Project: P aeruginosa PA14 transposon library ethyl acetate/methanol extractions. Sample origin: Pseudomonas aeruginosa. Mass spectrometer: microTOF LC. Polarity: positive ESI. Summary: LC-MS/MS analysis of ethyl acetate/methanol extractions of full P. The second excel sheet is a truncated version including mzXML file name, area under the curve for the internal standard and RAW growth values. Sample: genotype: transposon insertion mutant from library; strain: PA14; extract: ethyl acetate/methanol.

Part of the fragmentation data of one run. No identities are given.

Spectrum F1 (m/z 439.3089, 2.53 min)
	229.1572|100
	326.2118|67
	211.1476|43
	183.1524|43
	230.1608|9
	116.0711|7
	327.2142|7
	70.0661|6
	184.1561|6
	86.0970|6

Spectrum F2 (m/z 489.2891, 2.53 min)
	245.1349|100
	183.1530|95
	261.1279|76
	233.1272|58
	211.1477|55
	229.1576|54
	263.1409|50
	136.0773|45
	120.0814|35
	137.0840|26

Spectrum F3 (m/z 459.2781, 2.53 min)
	263.1430|100
	360.1937|68
	169.1354|35
	197.1311|30
	264.1473|14
	361.1975|13
	70.0672|13
	98.0613|7

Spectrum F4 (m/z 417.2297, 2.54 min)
	155.0845|100
	127.0926|55
	120.0843|26
	128.0948|17
	70.0696|12
	275.9893|9
	284.0954|9
	172.1280|8
	229.1115|8
	227.1091|8

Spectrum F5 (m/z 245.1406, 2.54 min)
	154.0772|100
	120.0836|39
	172.1142|19
	228.9764|13
	153.0771|11
	171.1010|11
	173.1199|10
	137.0724|10
	70.0636|10
	133.0691|10

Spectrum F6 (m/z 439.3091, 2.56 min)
	229.1581|100
	326.2109|69
	183.1525|40
	211.1474|30
	86.0979|12
	70.0674|10
	230.1595|9
	327.2147|9
	98.0627|8
	195.1151|4

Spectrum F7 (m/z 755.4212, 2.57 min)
	229.1581|100
	212.1053|81
	440.2515|79
	441.2592|24
	167.0836|14
	184.1128|14
	343.1993|13
	230.1629|13
	309.1495|11
	213.1087|11

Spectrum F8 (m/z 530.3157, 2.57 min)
	229.1560|100
	155.0848|41
	127.0868|26
	383.2324|14
	120.0814|13
	274.1576|12
	217.1335|12
	230.1537|11
	286.1750|11
	245.1346|10

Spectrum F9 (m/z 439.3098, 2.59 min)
	229.1571|100
	326.2098|71
	183.1516|53
	211.1468|47
	86.0974|13
	70.0670|12
	327.2131|11
	98.0616|9
	184.1560|6
	230.1628|6

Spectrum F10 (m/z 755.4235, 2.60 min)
	229.1578|100
	440.2523|82
	212.1055|58
	441.2514|19
	230.1599|13
	184.1103|12
	343.1995|8
	316.1527|7
	309.1504|7
	413.2076|6

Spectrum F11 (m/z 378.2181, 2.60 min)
	167.0838|100
	212.1048|91
	229.1562|87
	157.0625|69
	86.0990|54
	184.1063|44
	309.1498|43
	195.0819|33
	70.0662|33
	175.0749|29

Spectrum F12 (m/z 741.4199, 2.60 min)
	230.1160|100
	484.2897|50
	512.2847|49
	337.2258|42
	155.0827|38
	365.2211|35
	217.1351|25
	183.1498|23
	252.1378|22
	245.1257|22

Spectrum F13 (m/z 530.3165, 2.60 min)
	229.1551|100
	155.0842|35
	127.0896|23
	286.1832|20
	383.2294|16
	120.0843|8
	230.1593|8
	245.1323|7
	217.1368|7
	284.1323|7

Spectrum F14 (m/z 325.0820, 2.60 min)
	190.0360|100
	172.0440|58
	146.0342|46
	180.0516|17
	183.0876|13
	222.0081|11
	85.0845|10
	159.0401|10
	189.1180|10
	233.1591|10

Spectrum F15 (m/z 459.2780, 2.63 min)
	263.1410|100
	360.1931|61
	169.1347|16
	197.1305|14
	361.1909|12
	264.1436|9
	70.0677|7
	126.0562|7
	195.1149|5

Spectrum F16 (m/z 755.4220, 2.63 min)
	229.1569|100
	212.1039|71
	440.2512|62
	309.1573|23
	292.1322|14
	527.2521|13
	316.1474|12
	510.2329|10
	423.2218|10
	184.1051|9

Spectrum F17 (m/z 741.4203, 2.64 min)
	230.1159|100
	365.2239|42
	512.2896|27
	484.2886|26
	245.1302|20
	155.0853|19
	337.2262|16
	183.1510|14
	513.2754|13
	240.1764|11

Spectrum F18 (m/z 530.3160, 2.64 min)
	229.1576|100
	155.0841|25
	217.1420|13
	230.1638|10
	245.1306|9
	383.2244|8
	127.0906|7
	183.1521|6
	120.0831|6
	302.1532|5

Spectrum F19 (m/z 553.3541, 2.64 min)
	326.2074|100
	229.1568|100
	211.1467|19
	327.2119|18
	200.1423|14
	126.0606|12
	244.1333|9
	212.1132|7
	213.1124|6
	166.0851|6

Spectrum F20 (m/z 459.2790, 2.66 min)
	263.1421|100
	360.1938|77
	264.1439|25
	169.1358|21
	197.1298|13
	70.0675|12
	364.2189|8
	361.2020|6
	251.1390|6
	195.1125|4

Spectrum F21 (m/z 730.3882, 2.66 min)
	244.1685|100
	217.1364|19
	226.1575|16
	340.1360|13
	245.1607|9
	488.2903|9
	391.2339|6
	147.1129|5
	129.1042|5
	459.2080|4

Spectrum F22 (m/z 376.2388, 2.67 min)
	229.1567|100
	120.0851|19
	230.1570|15
	70.0663|11
	217.1364|9
	104.0582|7
	290.1428|6
	84.0471|6
	255.1054|6
	316.3647|6

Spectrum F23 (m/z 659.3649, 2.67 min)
	344.1829|100
	227.1054|54
	169.0991|33
	199.1139|29
	345.1828|25
	491.2520|19
	230.1267|14
	183.1507|12
	439.3000|12
	298.1637|11

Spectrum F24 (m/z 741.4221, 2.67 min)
	230.1140|100
	512.2861|89
	337.2280|79
	155.0845|48
	484.2916|38
	252.1330|34
	365.2228|31
	594.3338|27
	120.0796|23
	183.1545|23

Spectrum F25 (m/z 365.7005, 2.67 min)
	244.1666|100
	167.0827|81
	217.1361|36
	168.0840|27
	70.0687|24
	147.1139|14
	122.0644|13
	226.1574|12
	218.1316|10
	209.1236|10

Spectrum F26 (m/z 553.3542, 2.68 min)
	326.2070|100
	229.1566|73
	327.2088|27
	230.1607|22
	211.1475|16
	212.1021|16
	200.1432|15
	244.1348|13
	440.2460|12
	201.1308|11

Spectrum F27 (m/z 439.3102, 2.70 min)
	183.1530|100
	211.1482|99
	229.1574|18
	86.0987|15
	212.1514|12
	326.2090|11
	70.0670|11
	184.1560|9
	116.0731|9
	324.2305|6

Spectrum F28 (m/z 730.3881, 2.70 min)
	244.1688|100
	340.1342|19
	217.1379|19
	147.1153|9
	488.2842|9
	226.1576|9
	459.2063|6
	245.1634|5

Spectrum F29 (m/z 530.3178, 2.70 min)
	229.1568|100
	383.2305|30
	155.0837|27
	286.1784|18
	245.1306|14
	217.1365|12
	127.0905|11
	230.1601|10
	120.0829|9
	302.1510|8

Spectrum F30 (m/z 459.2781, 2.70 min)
	263.1417|100
	360.1936|63
	169.1353|30
	197.1310|21
	264.1428|17
	361.1917|12
	70.0675|9
	98.0604|7
	342.1865|6
	195.1128|6

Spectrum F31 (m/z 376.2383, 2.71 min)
	229.1551|100
	120.0858|41
	227.1159|19
	230.1725|16
	263.1439|14
	160.1111|12
	70.0687|11
	116.0729|11
	245.1264|10
	144.0811|10

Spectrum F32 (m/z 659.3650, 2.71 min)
	344.1858|100
	227.1066|41
	169.0991|27
	229.1240|16
	141.1059|12
	199.1111|12
	491.2569|12
	345.1859|12
	217.1369|10
	316.1720|9

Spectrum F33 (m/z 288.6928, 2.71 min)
	110.0743|100
	223.1614|62
	178.1361|46
	251.1580|20
	179.1402|19
	70.0666|18
	224.1574|17
	205.1425|16
	229.1206|11
	122.0855|10

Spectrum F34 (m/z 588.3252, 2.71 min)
	344.1830|100
	217.1398|42
	227.1039|41
	199.1136|37
	183.1447|13
	245.1394|13
	155.0784|13
	218.1361|13
	211.1484|12
	247.1327|11

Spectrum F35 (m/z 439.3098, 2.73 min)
	183.1520|100
	211.1478|100
	229.1576|29
	326.2114|20
	116.0744|12
	86.0968|11
	212.1516|11
	98.0614|6
	184.1563|5
	324.2284|5

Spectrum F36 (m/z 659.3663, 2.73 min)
	344.1852|100
	227.1064|35
	169.0991|32
	199.1101|20
	229.1204|16
	141.1048|15
	345.1865|14
	491.2512|13
	316.1679|12
	298.1585|7

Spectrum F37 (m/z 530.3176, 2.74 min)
	229.1559|100
	155.0847|35
	286.1784|22
	230.1610|18
	383.2312|16
	127.0890|15
	70.0683|14
	217.1354|13
	183.1510|7
	245.1300|7

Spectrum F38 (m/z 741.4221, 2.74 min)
	230.1167|100
	512.2869|51
	484.2936|49
	337.2237|37
	155.0829|23
	365.2226|20
	217.1377|17
	513.2945|16
	245.1309|13
	183.1491|12

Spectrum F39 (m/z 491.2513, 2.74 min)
	376.1705|100
	217.1347|99
	245.1312|80
	201.1069|59
	263.1428|58
	360.1945|49
	229.1077|46
	120.0837|40
	181.0975|30
	104.0543|29

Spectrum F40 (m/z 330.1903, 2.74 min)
	217.1354|100
	169.1007|69
	270.1660|66
	298.1583|60
	141.1048|57
	70.0660|41
	245.1344|34
	84.0471|27
	120.0833|27
	152.1003|27

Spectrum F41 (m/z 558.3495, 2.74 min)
	360.1940|100
	263.1419|76
	264.1434|19
	361.1956|17
	362.1947|6
	70.0666|5
	167.0890|5
	229.1553|4

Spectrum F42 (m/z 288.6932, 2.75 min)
	110.0744|100
	178.1330|86
	223.1585|42
	179.1381|23
	70.0703|19
	183.1528|16
	94.0513|12
	252.1614|12
	96.0834|11
	206.1294|11

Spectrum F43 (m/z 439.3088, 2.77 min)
	183.1506|100
	211.1469|72
	229.1558|56
	326.2108|29
	212.1481|22
	86.0993|16
	184.1533|14
	116.0719|10
	327.2120|8
	70.0661|8

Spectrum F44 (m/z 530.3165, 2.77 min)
	229.1571|100
	155.0816|26
	127.0889|17
	230.1590|15
	286.1779|14
	302.1537|10
	217.1380|9
	383.2354|8
	245.1302|6
	284.1413|5

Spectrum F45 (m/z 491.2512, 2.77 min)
	217.1364|100
	263.1420|59
	245.1324|45
	376.1672|35
	116.0716|34
	360.1945|30
	201.1094|29
	181.0989|24
	229.1066|19
	328.1606|15

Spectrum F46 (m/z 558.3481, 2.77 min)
	263.1424|100
	360.1932|78
	361.1921|20
	264.1483|11
	195.1146|7
	199.1444|6
	167.1220|6
	229.1552|5
	326.2072|4
	328.2069|4

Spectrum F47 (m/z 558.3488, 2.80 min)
	263.1407|100
	360.1922|67
	361.2003|10
	264.1492|10

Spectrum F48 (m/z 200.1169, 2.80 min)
	184.0782|100
	185.0870|44
	159.0676|42
	172.0753|30
	168.0791|25
	174.0898|19
	171.1088|18
	130.0685|12
	177.0456|11
	170.0682|11

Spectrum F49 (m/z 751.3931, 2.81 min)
	489.2376|100
	263.1420|92
	233.1321|61
	326.1721|61
	360.1899|47
	261.1285|35
	490.2373|33
	197.1311|30
	166.0902|28
	169.1335|27

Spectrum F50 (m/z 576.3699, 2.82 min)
	223.1547|100
	183.1519|89
	211.1486|84
	251.1525|71
	326.2071|35
	110.0788|31
	178.1362|29
	70.0633|24
	229.1620|22
	434.2930|20

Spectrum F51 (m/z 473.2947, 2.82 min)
	229.1580|100
	217.1348|34
	245.1332|21
	432.6607|14
	376.2305|12
	230.1596|12
	182.1277|10
	169.1385|10
	183.1506|9
	201.1270|9

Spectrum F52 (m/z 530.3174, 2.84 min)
	229.1565|100
	155.0829|26
	127.0900|19
	286.1788|14
	217.1358|13
	383.2291|12
	230.1591|12
	120.0841|7
	245.1321|6
	284.1397|6

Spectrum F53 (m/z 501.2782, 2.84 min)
	230.1124|100
	155.0871|65
	337.2234|38
	183.1515|33
	213.0906|31
	233.1322|30
	217.1346|30
	184.0787|25
	261.1260|24
	231.1227|22

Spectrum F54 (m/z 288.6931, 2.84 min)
	110.0741|100
	178.1380|63
	223.1591|59
	116.0743|25
	70.0655|21
	224.1594|18
	251.1551|17
	205.1421|11
	96.0833|10
	225.1530|10

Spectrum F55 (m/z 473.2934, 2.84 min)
	229.1596|100
	217.1380|28
	218.1423|15
	183.1554|9
	230.1537|7
	376.2303|7
	246.1250|7
	407.1938|6
	165.0737|5
	299.1463|5

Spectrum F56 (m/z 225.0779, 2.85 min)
	179.0623|100
	207.0552|53
	180.0655|13
	197.0757|12
	181.0711|11
	170.0598|10
	153.0473|9
	208.0619|7
	125.0396|5
	152.0501|5

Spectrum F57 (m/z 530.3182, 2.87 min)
	229.1586|100
	155.0841|24
	127.0894|14
	230.1601|8
	284.1426|5

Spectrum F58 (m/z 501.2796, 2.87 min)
	230.1159|100
	155.0844|33
	183.1519|29
	337.2241|26
	213.0910|21
	217.1362|18
	261.1275|15
	233.1310|15
	301.1973|14
	136.0764|13

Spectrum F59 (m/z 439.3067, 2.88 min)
	229.1591|100
	326.2086|32
	183.1494|22
	211.1432|22
	327.2144|9
	215.1199|8
	87.1010|8
	159.0962|7
	191.0775|7
	230.1666|7

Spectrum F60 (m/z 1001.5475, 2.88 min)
	230.1163|100
	337.2256|96
	365.2179|73
	594.3251|50
	233.1293|30
	183.1532|29
	261.1273|29
	252.1372|21
	595.3342|21
	338.2285|19

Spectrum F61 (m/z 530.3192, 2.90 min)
	229.1588|100
	155.0844|25
	127.0902|14
	230.1599|6
	284.1425|5

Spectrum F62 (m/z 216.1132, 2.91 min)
	198.0957|100
	183.0668|59
	159.0695|41
	170.0617|39
	199.0964|30
	184.0724|23
	172.0762|20
	155.0703|15
	182.1020|15
	186.0702|14

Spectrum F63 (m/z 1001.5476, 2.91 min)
	594.3271|100
	337.2250|79
	230.1155|69
	365.2174|57
	183.1529|36
	261.1259|29
	252.1386|29
	245.1308|28
	595.3264|26
	338.2278|22

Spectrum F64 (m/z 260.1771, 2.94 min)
	175.0642|100
	159.0694|78
	172.0824|61
	188.0712|51
	147.0685|50
	186.0913|50
	160.0757|45
	91.0469|38
	242.1527|35
	156.0799|30

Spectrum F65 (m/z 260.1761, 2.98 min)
	175.0626|100
	159.0711|85
	188.0733|58
	176.0694|56
	258.1844|52
	198.0834|45
	130.0611|42
	146.0616|37
	147.0691|31
	185.0814|28

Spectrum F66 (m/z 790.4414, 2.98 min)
	383.2294|100
	229.1557|63
	286.1788|26
	384.2370|21
	233.1308|19
	217.1366|19
	530.2938|17
	261.1290|15
	408.1872|13
	287.1754|12

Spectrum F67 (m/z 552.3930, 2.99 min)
	229.1563|100
	211.1463|59
	183.1542|27
	230.1191|24
	194.1205|12
	324.2370|12
	326.2003|11
	132.0853|9
	385.8105|9
	493.0750|9

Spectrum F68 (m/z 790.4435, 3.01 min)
	383.2302|100
	229.1565|81
	286.1790|33
	384.2352|24
	261.1254|21
	530.2977|17
	408.1976|14
	233.1313|14
	155.0858|14
	217.1365|10

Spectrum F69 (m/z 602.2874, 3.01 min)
	217.1346|100
	340.1340|37
	245.1308|34
	218.1398|28
	167.0844|21
	257.0990|17
	360.1891|16
	246.1276|13
	116.0714|10
	312.1386|10

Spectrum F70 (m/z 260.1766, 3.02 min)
	175.0633|100
	159.0721|55
	186.0949|18
	188.1479|18
	176.0886|13
	92.0531|12
	158.0610|11
	258.1435|11
	147.0687|10
	148.0712|10

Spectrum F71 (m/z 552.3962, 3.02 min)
	229.1574|100
	211.1462|55
	183.1485|27
	230.1557|12
	324.2260|11
	342.2505|11
	212.1517|9
	184.1571|7
	70.0633|6
	325.2407|6

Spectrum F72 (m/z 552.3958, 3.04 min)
	229.1573|100
	211.1461|41
	183.1538|34
	324.2310|7
	230.1568|7
	439.3001|6
	342.2389|5
	184.1545|4

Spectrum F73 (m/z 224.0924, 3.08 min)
	179.0617|100
	207.0579|50
	180.0651|21
	181.0777|7
	208.0629|6
	197.0782|6

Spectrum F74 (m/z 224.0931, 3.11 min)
	179.0626|100
	207.0569|47
	180.0637|13
	208.0584|9
	197.0736|8
	181.0757|8
	152.0506|5
	171.0618|5

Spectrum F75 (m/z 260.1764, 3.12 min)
	175.0639|100
	159.0729|45
	158.0605|20
	146.0602|18
	162.0541|17
	188.0764|17
	242.2104|15
	189.0824|15
	232.9854|14
	198.0918|14

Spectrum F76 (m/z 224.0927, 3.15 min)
	179.0615|100
	207.0574|39
	180.0660|16
	208.0575|14
	197.0748|8
	153.0526|7
	181.0777|7
	171.0610|5
	170.0623|4

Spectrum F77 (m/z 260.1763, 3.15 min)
	175.0644|100
	159.0751|25
	172.0753|18
	186.0997|13
	242.1541|13
	146.0613|12
	176.0687|12
	147.0706|10
	188.0674|9
	162.0595|9

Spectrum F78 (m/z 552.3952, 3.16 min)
	229.1556|100
	211.1444|94
	183.1539|87
	230.1694|25
	325.2339|22
	428.1640|20
	255.1657|17
	319.1019|16
	149.0731|15
	282.1527|15

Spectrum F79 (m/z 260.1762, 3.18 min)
	175.0644|100
	159.0726|52
	147.0701|24
	188.0724|17
	158.0660|14
	162.0581|11
	176.0759|10
	198.0921|10
	172.0771|10
	146.0638|9

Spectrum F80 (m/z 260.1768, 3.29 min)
	175.0661|100
	159.0693|66
	188.0735|33
	176.0735|22
	186.0848|21
	162.0590|16
	185.0791|12
	147.0676|9
	158.0591|8
	183.0721|8

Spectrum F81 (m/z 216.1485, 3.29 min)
	159.0682|100
	160.0719|69
	172.0765|53
	130.0692|25
	131.0692|16
	120.0447|14
	146.0617|13
	174.0900|13
	186.0627|12
	145.0544|12

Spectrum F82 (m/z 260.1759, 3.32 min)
	175.0659|100
	159.0708|38
	188.0747|27
	176.0644|27
	147.0734|19
	172.0789|17
	162.0592|15
	146.0618|14
	186.0858|13
	200.1100|10

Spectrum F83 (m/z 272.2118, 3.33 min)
	159.0715|100
	270.1884|97
	199.0991|51
	175.0589|40
	172.0735|39
	185.0689|34
	186.0960|32
	158.0804|21
	205.0426|21
	119.0763|18

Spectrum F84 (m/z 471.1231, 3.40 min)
	247.0508|100
	248.0514|11
	246.0650|10
	255.0540|9
	228.1372|9
	244.0395|9
	265.0602|9
	190.0305|7
	233.1318|7
	408.1977|7

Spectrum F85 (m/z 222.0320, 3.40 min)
	179.0627|100
	207.0562|44
	152.0511|17
	197.0752|11
	170.0627|6
	159.0239|4
	120.0445|4

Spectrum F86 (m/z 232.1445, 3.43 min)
	159.0722|100
	172.0776|44
	158.0604|24
	186.0930|21
	175.0595|20
	162.0584|19
	160.0695|15
	176.0745|13
	200.1109|11
	173.0886|10

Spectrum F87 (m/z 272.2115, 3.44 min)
	270.1889|100
	159.0716|89
	184.0785|80
	172.0777|61
	185.0890|23
	168.0818|19
	173.0820|15
	158.0660|14
	216.0372|14
	147.0646|13

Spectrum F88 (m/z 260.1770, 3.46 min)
	175.0648|100
	159.0711|74
	147.0708|26
	188.0743|24
	176.0690|21
	186.0893|19
	162.0568|19
	146.0584|18
	158.0623|15
	172.0820|11

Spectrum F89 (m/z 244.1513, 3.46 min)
	172.0767|100
	159.0701|57
	175.0631|47
	158.0627|31
	198.0923|30
	162.0550|28
	160.0751|28
	188.0748|24
	212.1132|21
	216.1070|19

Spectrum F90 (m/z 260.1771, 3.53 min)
	175.0645|100
	159.0699|47
	176.0698|25
	186.0916|22
	172.0782|19
	188.0732|18
	146.0618|13
	189.0767|11
	162.0553|10
	130.0688|10

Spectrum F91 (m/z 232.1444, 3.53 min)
	175.0640|100
	147.0707|61
	176.0682|26
	230.1539|22
	189.0807|22
	186.0595|19
	172.0719|11
	176.1477|11
	174.0560|9
	187.0548|9

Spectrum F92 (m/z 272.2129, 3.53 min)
	184.0763|100
	159.0696|87
	270.1887|76
	172.0754|57
	185.0841|37
	146.0537|21
	175.0665|20
	173.0804|17
	158.1089|12
	138.0178|10

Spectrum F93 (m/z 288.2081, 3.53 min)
	159.0689|100
	286.1806|78
	270.1832|73
	172.0757|50
	184.0777|42
	198.0943|38
	120.0445|32
	175.0625|27
	183.0750|27
	146.0614|27

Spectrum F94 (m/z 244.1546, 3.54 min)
	159.0702|100
	184.0730|59
	158.0627|50
	242.1513|48
	175.0665|44
	186.0737|24
	172.0775|23
	173.0723|19
	200.0887|19
	131.0689|16

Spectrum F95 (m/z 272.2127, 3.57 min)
	159.0708|100
	172.0775|60
	270.1885|60
	184.0768|53
	185.0824|32
	173.0793|30
	175.0646|25
	186.0907|17
	239.8759|11
	183.0706|7

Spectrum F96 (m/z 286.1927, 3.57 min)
	270.1871|100
	159.0728|97
	175.0652|31
	184.0838|31
	185.0889|26
	172.0770|24
	183.0689|23
	198.0920|23
	158.0656|19
	210.1018|18

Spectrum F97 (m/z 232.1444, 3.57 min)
	230.1560|100
	159.0706|51
	147.0726|25
	175.0649|21
	160.0732|14
	176.0682|9
	146.0666|8
	188.0807|7
	189.0831|7
	148.0869|6

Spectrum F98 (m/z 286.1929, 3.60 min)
	159.0710|100
	270.1871|66
	184.0827|47
	173.0834|30
	198.0931|30
	162.0523|28
	172.0895|24
	175.0605|23
	174.0560|21
	186.0578|20

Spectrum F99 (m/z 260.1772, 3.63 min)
	175.0656|100
	159.0697|58
	172.0782|30
	176.0709|23
	147.0700|22
	188.0719|20
	146.0624|17
	186.0896|14
	162.0583|13
	189.0776|12

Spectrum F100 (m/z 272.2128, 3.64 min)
	159.0696|100
	270.1871|94
	184.0773|58
	172.0789|40
	185.0850|20
	158.0608|16
	186.0908|16
	160.0767|14
	175.0628|13
	146.0631|8
